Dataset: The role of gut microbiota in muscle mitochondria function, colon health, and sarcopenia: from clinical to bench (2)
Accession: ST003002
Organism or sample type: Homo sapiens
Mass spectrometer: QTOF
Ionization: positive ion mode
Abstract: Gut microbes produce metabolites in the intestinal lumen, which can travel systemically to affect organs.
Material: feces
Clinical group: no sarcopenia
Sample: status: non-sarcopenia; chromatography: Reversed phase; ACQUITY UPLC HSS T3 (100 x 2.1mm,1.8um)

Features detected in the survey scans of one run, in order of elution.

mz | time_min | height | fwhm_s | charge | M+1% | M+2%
415.281 | 7.46 | 6.0e2 | 3 | - | - | -
514.349 | 7.46 | 4.5e2 | 2 | - | - | -
237.184 | 7.46 | 2.9e2 | 6 | - | - | -
517.313 | 7.46 | 2.8e2 | 3 | - | - | -
475.302 | 7.47 | 5.4e2 | 6 | - | - | -
291.193 | 7.49 | 1.0e3 | 28 | - | - | -
581.238 | 7.49 | 1.0e3 | 4 | 1 | 48 | -
223.169 | 7.49 | 3.8e2 | 8 | - | - | -
583.252 | 7.50 | 5.7e2 | 3 | - | - | -
337.235 | 7.51 | 4.6e2 | 4 | - | - | -
319.224 | 7.51 | 3.3e2 | 5 | - | - | -
251.201 | 7.51 | 6.1e2 | 20 | - | - | -
286.143 | 7.51 | 3.3e2 | 2 | - | - | -
228.197 | 7.51 | 3.1e2 | 3 | - | - | -
269.211 | 7.52 | 1.0e3 | 20 | - | - | -
699.353 | 7.52 | 6.3e2 | 3 | - | - | -
519.328 | 7.53 | 5.7e2 | 8 | - | - | -
300.289 | 7.54 | 9.6e2 | 4 | - | - | -
282.279 | 7.54 | 4.9e2 | 2 | - | - | -
473.286 | 7.54 | 2.9e2 | 2 | - | - | -
595.347 | 7.55 | 5.0e2 | 10 | - | - | -
415.281 | 7.55 | 4.8e2 | 2 | - | - | -
375.289 | 7.56 | 5.0e2 | 2 | - | - | -
789.465 | 7.57 | 6.3e2 | 2 | - | - | -
474.227 | 7.57 | 5.9e2 | 3 | - | - | -
434.311 | 7.57 | 3.9e2 | 3 | - | - | -
421.317 | 7.58 | 9.3e2 | 4 | - | - | -
407.301 | 7.58 | 5.0e2 | 3 | - | - | -
337.235 | 7.61 | 3.3e2 | 2 | - | - | -
426.261 | 7.64 | 7.0e2 | 3 | - | - | -
309.258 | 7.65 | 1.1e3 | 4 | - | - | -
498.243 | 7.66 | 1.3e3 | 4 | 1 | 23 | -
882.501 | 7.66 | 9.3e2 | 3 | 1 | 43 | -
861.499 | 7.66 | 6.4e2 | 3 | 1 | 52 | -
904.491 | 7.66 | 5.2e2 | 2 | - | - | -
337.252 | 7.66 | 5.1e2 | 3 | - | - | -
514.216 | 7.66 | 5.0e2 | 2 | - | - | -
346.258 | 7.68 | 4.0e2 | 2 | - | - | -
406.331 | 7.69 | 5.6e2 | 2 | - | - | -
416.339 | 7.69 | 3.0e2 | 4 | - | - | -
77.039 | 7.71 | 3.6e2 | 2 | - | - | -
91.055 | 7.72 | 1.3e3 | 4 | - | - | -
107.086 | 7.72 | 7.8e2 | 4 | - | - | -
295.118 | 7.72 | 6.5e2 | 3 | - | - | -
473.264 | 7.73 | 9.7e2 | 4 | - | - | -
846.439 | 7.73 | 9.2e2 | 2 | 1 | 60 | -
446.253 | 7.73 | 8.6e2 | 4 | - | - | -
397.200 | 7.73 | 5.8e2 | 3 | - | - | -
130.159 | 7.75 | 4.6e2 | 41 | - | - | -
526.431 | 7.75 | 2.6e2 | 3 | - | - | -
420.340 | 7.76 | 3.4e2 | 2 | - | - | -
413.266 | 7.78 | 4.6e2 | 6 | - | - | -
825.452 | 7.78 | 3.7e2 | 2 | - | - | -
389.269 | 7.79 | 1.2e3 | 3 | - | - | -
371.258 | 7.79 | 1.2e3 | 2 | - | - | -
859.566 | 7.80 | 7.1e2 | 2 | - | - | -
427.224 | 7.80 | 4.4e2 | 2 | - | - | -
519.329 | 7.80 | 3.4e2 | 3 | - | - | -
328.248 | 7.81 | 5.2e2 | 34 | - | - | -
291.193 | 7.81 | 9.7e2 | 20 | - | - | -
471.308 | 7.81 | 3.0e2 | 2 | - | - | -
517.349 | 7.83 | 5.1e2 | 25 | - | - | -
477.318 | 7.83 | 4.6e2 | 3 | - | - | -
251.201 | 7.85 | 6.7e2 | 20 | - | - | -
337.235 | 7.86 | 1.3e3 | 8 | - | - | -
269.211 | 7.86 | 9.3e2 | 19 | - | - | -
335.219 | 7.86 | 7.8e2 | 23 | - | - | -
321.240 | 7.86 | 7.6e2 | 29 | - | - | -
293.210 | 7.86 | 6.9e2 | 31 | - | - | -
338.967 | 7.86 | 5.1e2 | 28 | - | - | -
94.041 | 7.86 | 4.0e2 | 29 | - | - | -
82.998 | 7.86 | 3.2e2 | 3 | - | - | -
304.300 | 7.87 | 1.1e3 | 4 | - | - | -
309.205 | 7.87 | 4.8e2 | 35 | - | - | -
351.214 | 7.88 | 7.4e2 | 24 | - | - | -
295.227 | 7.89 | 6.9e2 | 31 | - | - | -
163.133 | 7.89 | 5.7e2 | 34 | - | - | -
311.221 | 7.90 | 5.0e2 | 34 | - | - | -
187.065 | 7.90 | 2.6e2 | 3 | - | - | -
517.385 | 7.91 | 7.5e2 | 5 | - | - | -
469.292 | 7.91 | 3.4e2 | 2 | - | - | -
240.987 | 7.91 | 3.0e2 | 17 | - | - | -
124.024 | 7.91 | 8.4e2 | 36 | - | - | -
529.889 | 7.92 | 4.7e2 | 35 | - | - | -
262.981 | 7.93 | 6.3e2 | 34 | - | - | -
349.199 | 7.93 | 3.6e2 | 11 | - | - | -
205.143 | 7.94 | 9.1e2 | 35 | - | - | -
119.086 | 7.95 | 8.7e2 | 4 | - | - | -
228.129 | 7.95 | 5.2e2 | 34 | - | - | -
107.967 | 7.95 | 4.6e2 | 35 | - | - | -
89.060 | 7.95 | 3.0e2 | 4 | - | - | -
453.166 | 7.96 | 8.6e2 | 3 | - | - | -
599.408 | 7.96 | 3.3e2 | 3 | - | - | -
281.247 | 7.99 | 1.3e3 | 31 | - | - | -
462.259 | 7.99 | 1.2e3 | 5 | - | - | -
299.257 | 7.99 | 3.0e2 | 2 | - | - | -
442.352 | 8.00 | 8.9e2 | 5 | 1 | 36 | -
595.348 | 8.00 | 3.3e2 | 5 | - | - | -
346.258 | 8.01 | 4.3e2 | 29 | - | - | -
513.317 | 8.03 | 2.9e2 | 3 | - | - | -
104.993 | 8.04 | 7.7e2 | 35 | - | - | -
95.086 | 8.06 | 2.8e2 | 9 | - | - | -
81.070 | 8.06 | 2.8e2 | 7 | - | - | -
332.279 | 8.07 | 3.8e2 | 26 | - | - | -
119.085 | 8.09 | 8.3e2 | 4 | - | - | -
82.998 | 8.09 | 3.1e2 | 8 | - | - | -
432.238 | 8.10 | 1.3e3 | 4 | 1 | 26 | -
453.167 | 8.10 | 7.9e2 | 4 | - | - | -
457.292 | 8.10 | 5.9e2 | 4 | - | - | -
349.198 | 8.11 | 7.1e2 | 4 | - | - | -
312.159 | 8.11 | 6.1e2 | 3 | - | - | -
80.948 | 8.11 | 3.3e2 | 3 | - | - | -
277.180 | 8.12 | 6.1e2 | 3 | - | - | -
409.342 | 8.12 | 5.0e2 | 4 | - | - | -
367.245 | 8.13 | 7.4e2 | 4 | - | - | -
309.243 | 8.13 | 3.9e2 | 2 | - | - | -
299.258 | 8.15 | 5.4e2 | 4 | - | - | -
484.241 | 8.15 | 3.8e2 | 2 | - | - | -
478.228 | 8.15 | 3.7e2 | 2 | - | - | -
541.219 | 8.15 | 3.3e2 | 2 | - | - | -
339.251 | 8.15 | 1.0e3 | 4 | - | - | -
595.347 | 8.15 | 3.7e2 | 4 | - | - | -
81.070 | 8.17 | 2.4e2 | 3 | - | - | -
438.197 | 8.20 | 4.6e2 | 2 | - | - | -
157.974 | 8.21 | 6.0e2 | 41 | - | - | -
338.968 | 8.21 | 3.8e2 | 4 | - | - | -
319.224 | 8.24 | 1.1e3 | 25 | - | - | -
314.269 | 8.24 | 8.6e2 | 24 | - | - | -
279.232 | 8.24 | 7.7e2 | 19 | - | - | -
297.242 | 8.25 | 1.3e3 | 28 | - | - | -
418.388 | 8.25 | 6.4e2 | 3 | - | - | -
473.240 | 8.27 | 7.5e2 | 2 | - | - | -
929.479 | 8.28 | 7.2e2 | 4 | 1 | 70 | -
945.452 | 8.28 | 3.0e2 | 3 | - | - | -
490.245 | 8.29 | 3.4e2 | 4 | - | - | -
375.289 | 8.30 | 1.0e3 | 5 | 1 | 27 | -
339.268 | 8.30 | 9.9e2 | 4 | - | - | -
841.510 | 8.30 | 3.9e2 | 2 | - | - | -
436.281 | 8.31 | 5.0e2 | 3 | - | - | -
867.522 | 8.33 | 6.1e2 | 3 | - | - | -
783.574 | 8.34 | 9.6e2 | 3 | - | - | -
373.274 | 8.35 | 7.6e2 | 3 | - | - | -
830.640 | 8.35 | 5.9e2 | 3 | 1 | 66 | -
547.359 | 8.35 | 4.4e2 | 9 | - | - | -
355.263 | 8.35 | 4.2e2 | 2 | - | - | -
477.314 | 8.35 | 6.9e2 | 4 | - | - | -
829.631 | 8.35 | 3.6e2 | 2 | - | - | -
491.279 | 8.35 | 2.7e2 | 2 | - | - | -
476.305 | 8.36 | 1.2e3 | 3 | - | - | -
898.678 | 8.36 | 8.6e2 | 2 | - | - | -
897.674 | 8.36 | 7.8e2 | 2 | - | - | -
519.328 | 8.36 | 3.3e2 | 5 | - | - | -
521.343 | 8.36 | 3.3e2 | 4 | - | - | -
520.339 | 8.37 | 5.9e2 | 2 | - | - | -
289.190 | 8.37 | 4.8e2 | 2 | - | - | -
501.319 | 8.37 | 2.8e2 | 3 | - | - | -
291.194 | 8.38 | 3.0e2 | 9 | - | - | -
443.315 | 8.39 | 4.2e2 | 2 | - | - | -
595.348 | 8.39 | 2.8e2 | 3 | - | - | -
483.308 | 8.40 | 5.8e2 | 4 | - | - | -
311.221 | 8.40 | 4.6e2 | 16 | - | - | -
473.323 | 8.41 | 7.8e2 | 3 | - | - | -
918.700 | 8.41 | 6.1e2 | 2 | - | - | -
309.205 | 8.41 | 3.5e2 | 9 | - | - | -
298.347 | 8.42 | 4.9e2 | 4 | - | - | -
395.363 | 8.42 | 4.1e2 | 4 | - | - | -
267.159 | 8.42 | 3.9e2 | 2 | - | - | -
555.364 | 8.43 | 1.1e3 | 3 | 1 | 33 | -
293.211 | 8.43 | 6.0e2 | 9 | - | - | -
360.275 | 8.43 | 6.0e2 | 4 | - | - | -
289.141 | 8.43 | 3.8e2 | 2 | - | - | -
437.193 | 8.43 | 3.2e2 | 2 | - | - | -
256.964 | 8.44 | 8.9e2 | 17 | - | - | -
365.230 | 8.44 | 6.1e2 | 4 | - | - | -
142.976 | 8.44 | 5.5e2 | 44 | - | - | -
251.201 | 8.44 | 3.9e2 | 12 | - | - | -
343.247 | 8.44 | 3.6e2 | 3 | - | - | -
281.247 | 8.45 | 9.5e2 | 34 | - | - | -
314.269 | 8.45 | 8.8e2 | 33 | - | - | -
81.070 | 8.45 | 3.1e2 | 7 | - | - | -
385.343 | 8.45 | 5.4e2 | 4 | - | - | -
335.219 | 8.45 | 4.2e2 | 74 | - | - | -
320.229 | 8.45 | 3.2e2 | 5 | - | - | -
346.258 | 8.45 | 3.1e2 | 16 | - | - | -
356.352 | 8.46 | 1.1e3 | 5 | - | - | -
95.086 | 8.46 | 3.1e2 | 5 | - | - | -
424.282 | 8.47 | 3.9e2 | 2 | - | - | -
501.317 | 8.48 | 2.9e2 | 4 | - | - | -
901.672 | 8.49 | 8.4e2 | 2 | 1 | 57 | -
454.293 | 8.49 | 3.8e2 | 3 | - | - | -
466.353 | 8.49 | 3.7e2 | 5 | - | - | -
415.320 | 8.50 | 8.7e2 | 3 | - | - | -
397.309 | 8.50 | 6.2e2 | 3 | - | - | -
537.303 | 8.50 | 1.3e3 | 3 | 1 | 27 | -
473.324 | 8.50 | 1.2e3 | 3 | 1 | 25 | -
392.254 | 8.50 | 8.9e2 | 3 | 1 | 36 | -
400.378 | 8.50 | 3.4e2 | 3 | - | - | -
532.341 | 8.50 | 2.9e2 | 2 | - | - | -
101.950 | 8.51 | 1.1e3 | 19 | - | - | -
531.328 | 8.51 | 7.1e2 | 4 | - | - | -
262.982 | 8.51 | 5.4e2 | 40 | - | - | -
437.192 | 8.52 | 1.1e3 | 3 | - | - | -
401.288 | 8.52 | 3.4e2 | 2 | - | - | -
89.060 | 8.52 | 3.2e2 | 16 | - | - | -
157.018 | 8.53 | 6.6e2 | 40 | - | - | -
338.967 | 8.54 | 3.3e2 | 15 | - | - | -
119.085 | 8.54 | 2.9e2 | 3 | - | - | -
158.997 | 8.54 | 2.8e2 | 10 | - | - | -
124.024 | 8.55 | 8.7e2 | 55 | - | - | -
332.279 | 8.55 | 4.5e2 | 42 | - | - | -
555.259 | 8.55 | 7.3e2 | 3 | - | - | -
320.227 | 8.55 | 3.3e2 | 3 | - | - | -
291.194 | 8.56 | 3.2e2 | 3 | - | - | -
186.119 | 8.56 | 2.7e2 | 6 | - | - | -
454.292 | 8.57 | 5.5e2 | 3 | - | - | -
495.307 | 8.57 | 3.4e2 | 4 | - | - | -
325.237 | 8.58 | 1.3e3 | 3 | - | - | -
229.141 | 8.58 | 3.6e2 | 6 | - | - | -
347.219 | 8.59 | 9.6e2 | 4 | - | - | -
307.227 | 8.59 | 6.9e2 | 4 | - | - | -
328.248 | 8.60 | 3.4e2 | 18 | - | - | -
337.235 | 8.62 | 7.0e2 | 59 | - | - | -
454.389 | 8.62 | 2.9e2 | 2 | - | - | -
457.329 | 8.62 | 2.6e2 | 6 | - | - | -
457.366 | 8.63 | 5.0e2 | 3 | - | - | -
515.334 | 8.63 | 3.7e2 | 14 | - | - | -
245.151 | 8.64 | 1.2e3 | 3 | - | - | -
309.206 | 8.65 | 3.9e2 | 8 | - | - | -
374.269 | 8.65 | 3.4e2 | 2 | - | - | -
320.228 | 8.65 | 2.6e2 | 3 | - | - | -
291.194 | 8.66 | 4.3e2 | 8 | - | - | -
907.575 | 8.68 | 4.5e2 | 2 | - | - | -
595.347 | 8.68 | 3.3e2 | 5 | - | - | -
269.212 | 8.68 | 2.6e2 | 3 | - | - | -
498.256 | 8.69 | 5.3e2 | 2 | - | - | -
492.244 | 8.69 | 4.7e2 | 3 | - | - | -
333.203 | 8.73 | 4.4e2 | 70 | - | - | -
330.336 | 8.74 | 3.3e2 | 4 | - | - | -
95.086 | 8.74 | 3.3e2 | 2 | - | - | -
517.348 | 8.75 | 5.9e2 | 8 | - | - | -
158.997 | 8.75 | 2.4e2 | 2 | - | - | -
441.336 | 8.76 | 4.8e2 | 9 | - | - | -
351.214 | 8.76 | 3.7e2 | 33 | - | - | -
89.060 | 8.76 | 3.0e2 | 4 | - | - | -
411.359 | 8.77 | 9.8e2 | 5 | - | - | -
450.297 | 8.77 | 6.0e2 | 4 | - | - | -
459.346 | 8.77 | 4.7e2 | 9 | - | - | -
496.339 | 8.78 | 5.4e2 | 4 | - | - | -
487.375 | 8.78 | 3.3e2 | 5 | - | - | -
94.041 | 8.81 | 4.5e2 | 73 | - | - | -
329.268 | 8.82 | 7.8e2 | 5 | - | - | -
351.250 | 8.82 | 6.5e2 | 4 | - | - | -
332.331 | 8.82 | 3.5e2 | 4 | - | - | -
311.258 | 8.83 | 5.1e2 | 2 | - | - | -
279.232 | 8.84 | 1.3e3 | 72 | 1 | 21 | -
328.247 | 8.84 | 2.6e2 | 3 | - | - | -
104.993 | 8.84 | 8.9e2 | 51 | - | - | -
433.331 | 8.84 | 5.8e2 | 4 | - | - | -
483.308 | 8.84 | 4.4e2 | 2 | - | - | -
470.384 | 8.85 | 1.1e3 | 8 | 1 | 33 | -
130.159 | 8.85 | 4.0e2 | 43 | - | - | -
158.964 | 8.85 | 3.0e2 | 9 | - | - | -
393.261 | 8.87 | 3.1e2 | 2 | - | - | -
159.971 | 8.87 | 2.7e2 | 4 | - | - | -
501.355 | 8.88 | 4.5e2 | 14 | - | - | -
443.351 | 8.88 | 3.8e2 | 20 | - | - | -
454.388 | 8.88 | 2.7e2 | 2 | - | - | -
296.258 | 8.90 | 5.4e2 | 5 | - | - | -
425.341 | 8.90 | 4.0e2 | 8 | - | - | -
343.225 | 8.92 | 1.3e3 | 7 | 1 | 27 | -
95.085 | 8.92 | 2.6e2 | 5 | - | - | -
157.974 | 8.93 | 7.1e2 | 55 | - | - | -
457.331 | 8.93 | 5.7e2 | 3 | - | - | -
346.258 | 8.93 | 3.1e2 | 5 | - | - | -
475.342 | 8.94 | 4.6e2 | 2 | - | - | -
229.141 | 8.94 | 3.2e2 | 19 | - | - | -
650.424 | 8.95 | 3.4e2 | 2 | - | - | -
655.380 | 8.95 | 3.2e2 | 2 | - | - | -
583.291 | 8.96 | 4.6e2 | 3 | - | - | -
426.357 | 8.98 | 1.3e3 | 6 | - | - | -
480.308 | 8.98 | 7.0e2 | 4 | - | - | -
389.266 | 8.99 | 8.5e2 | 8 | - | - | -
499.375 | 8.99 | 5.4e2 | 5 | - | - | -
320.228 | 8.99 | 2.5e2 | 5 | - | - | -
321.240 | 9.00 | 5.8e2 | 29 | - | - | -
414.358 | 9.01 | 5.1e2 | 9 | - | - | -
433.331 | 9.02 | 4.9e2 | 3 | - | - | -
482.405 | 9.02 | 2.7e2 | 4 | - | - | -
205.143 | 9.03 | 8.3e2 | 81 | - | - | -
438.297 | 9.03 | 6.1e2 | 4 | - | - | -
89.060 | 9.03 | 3.1e2 | 6 | - | - | -
611.285 | 9.04 | 1.0e3 | 4 | 1 | 39 | -
575.350 | 9.04 | 9.0e2 | 4 | 1 | 38 | -
452.321 | 9.04 | 7.1e2 | 13 | - | - | -
517.350 | 9.04 | 3.2e2 | 3 | - | - | -
515.372 | 9.06 | 5.3e2 | 3 | - | - | -
409.347 | 9.06 | 5.3e2 | 3 | - | - | -
468.308 | 9.06 | 5.1e2 | 7 | - | - | -
476.372 | 9.07 | 2.9e2 | 6 | - | - | -
293.210 | 9.08 | 3.9e2 | 30 | - | - | -
207.159 | 9.09 | 3.8e2 | 5 | - | - | -
457.278 | 9.10 | 4.5e2 | 15 | - | - | -
552.272 | 9.12 | 3.9e2 | 2 | - | - | -
295.226 | 9.13 | 5.6e2 | 17 | - | - | -
553.278 | 9.13 | 5.4e2 | 2 | - | - | -
277.216 | 9.14 | 3.1e2 | 4 | - | - | -
529.889 | 9.14 | 5.2e2 | 79 | - | - | -
351.214 | 9.14 | 3.1e2 | 6 | - | - | -
163.133 | 9.15 | 5.7e2 | 80 | - | - | -
453.293 | 9.15 | 3.1e2 | 4 | - | - | -
431.311 | 9.16 | 5.1e2 | 5 | - | - | -
499.375 | 9.16 | 5.0e2 | 7 | - | - | -
80.948 | 9.16 | 4.2e2 | 73 | - | - | -
332.279 | 9.16 | 2.6e2 | 6 | - | - | -
373.273 | 9.17 | 5.9e2 | 3 | - | - | -
158.964 | 9.17 | 3.4e2 | 7 | - | - | -
289.253 | 9.20 | 3.1e2 | 2 | - | - | -
130.159 | 9.23 | 4.2e2 | 118 | - | - | -
229.142 | 9.23 | 3.0e2 | 3 | - | - | -
461.361 | 9.24 | 9.6e2 | 4 | - | - | -
165.091 | 9.24 | 6.3e2 | 10 | - | - | -
426.350 | 9.25 | 6.9e2 | 8 | - | - | -
207.159 | 9.25 | 3.0e2 | 3 | - | - | -
298.247 | 9.25 | 2.3e2 | 3 | - | - | -
357.300 | 9.26 | 1.3e3 | 3 | - | - | -
575.390 | 9.26 | 4.4e2 | 3 | - | - | -
339.289 | 9.26 | 3.6e2 | 2 | - | - | -
359.294 | 9.27 | 6.8e2 | 3 | - | - | -
351.250 | 9.27 | 6.2e2 | 8 | - | - | -
413.266 | 9.27 | 4.4e2 | 2 | - | - | -
477.317 | 9.27 | 4.0e2 | 2 | - | - | -
497.395 | 9.27 | 3.6e2 | 2 | - | - | -
549.374 | 9.27 | 3.4e2 | 4 | - | - | -
505.349 | 9.27 | 3.0e2 | 2 | - | - | -
455.312 | 9.28 | 7.2e2 | 3 | - | - | -
529.349 | 9.28 | 4.0e2 | 4 | - | - | -
503.335 | 9.28 | 6.8e2 | 4 | - | - | -
531.365 | 9.28 | 3.9e2 | 2 | - | - | -
595.347 | 9.28 | 3.4e2 | 3 | - | - | -
457.282 | 9.28 | 3.2e2 | 10 | - | - | -
499.374 | 9.29 | 4.9e2 | 6 | - | - | -
583.289 | 9.29 | 3.8e2 | 3 | - | - | -
547.359 | 9.29 | 3.8e2 | 3 | - | - | -
229.140 | 9.31 | 3.5e2 | 23 | - | - | -
277.215 | 9.31 | 2.6e2 | 4 | - | - | -
228.129 | 9.32 | 5.5e2 | 26 | - | - | -
409.197 | 9.33 | 7.2e2 | 3 | - | - | -
387.217 | 9.33 | 9.3e2 | 3 | - | - | -
89.060 | 9.33 | 2.9e2 | 6 | - | - | -
532.337 | 9.34 | 6.3e2 | 5 | - | - | -
104.993 | 9.35 | 8.1e2 | 25 | - | - | -
427.281 | 9.35 | 6.5e2 | 3 | - | - | -
405.300 | 9.35 | 4.4e2 | 3 | - | - | -
581.275 | 9.36 | 1.1e3 | 3 | 1 | 41 | -
467.276 | 9.36 | 3.1e2 | 3 | - | - | -
457.331 | 9.38 | 1.3e3 | 3 | 1 | 29 | -
107.967 | 9.38 | 7.2e2 | 26 | - | - | -
464.313 | 9.39 | 1.1e3 | 4 | - | - | -
439.320 | 9.39 | 9.9e2 | 4 | - | - | -
486.295 | 9.39 | 3.3e2 | 3 | - | - | -
482.404 | 9.39 | 3.1e2 | 5 | - | - | -
395.276 | 9.39 | 2.9e2 | 3 | - | - | -
445.331 | 9.40 | 5.3e2 | 17 | - | - | -
207.159 | 9.41 | 3.0e2 | 8 | - | - | -
441.299 | 9.41 | 2.2e2 | 2 | - | - | -
481.292 | 9.43 | 6.3e2 | 4 | - | - | -
307.263 | 9.44 | 3.8e2 | 5 | - | - | -
391.225 | 9.45 | 1.0e3 | 4 | - | - | -
411.321 | 9.45 | 5.3e2 | 4 | - | - | -
439.356 | 9.46 | 5.2e2 | 3 | - | - | -
426.355 | 9.47 | 2.9e2 | 6 | - | - | -
526.431 | 9.48 | 2.7e2 | 8 | - | - | -
433.331 | 9.50 | 9.8e2 | 3 | 1 | 32 | -
425.341 | 9.50 | 9.4e2 | 3 | - | - | -
461.361 | 9.50 | 4.6e2 | 5 | - | - | -
455.276 | 9.51 | 3.5e2 | 2 | - | - | -
426.351 | 9.51 | 3.1e2 | 3 | - | - | -
415.284 | 9.52 | 5.1e2 | 3 | - | - | -
207.159 | 9.53 | 4.0e2 | 12 | - | - | -
158.964 | 9.53 | 3.9e2 | 6 | - | - | -
338.316 | 9.55 | 9.5e2 | 7 | - | - | -
441.336 | 9.55 | 4.2e2 | 6 | - | - | -
301.141 | 9.56 | 7.5e2 | 5 | - | - | -
499.339 | 9.56 | 3.4e2 | 4 | - | - | -
634.429 | 9.56 | 3.3e2 | 2 | - | - | -
459.345 | 9.56 | 3.2e2 | 5 | - | - | -
279.159 | 9.57 | 5.5e2 | 6 | - | - | -
431.316 | 9.58 | 1.2e3 | 4 | 1 | 29 | -
149.023 | 9.58 | 1.0e3 | 5 | - | - | -
89.060 | 9.59 | 2.7e2 | 9 | - | - | -
499.374 | 9.62 | 5.2e2 | 9 | - | - | -
395.276 | 9.62 | 3.7e2 | 2 | - | - | -
363.214 | 9.63 | 4.8e2 | 2 | - | - | -
277.179 | 9.63 | 3.5e2 | 2 | - | - | -
385.345 | 9.63 | 2.7e2 | 3 | - | - | -
309.206 | 9.63 | 4.7e2 | 4 | - | - | -
281.246 | 9.64 | 3.4e2 | 3 | - | - | -
570.915 | 9.65 | 2.8e2 | 7 | - | - | -
441.298 | 9.66 | 3.1e2 | 7 | - | - | -
692.433 | 9.68 | 3.5e2 | 2 | - | - | -
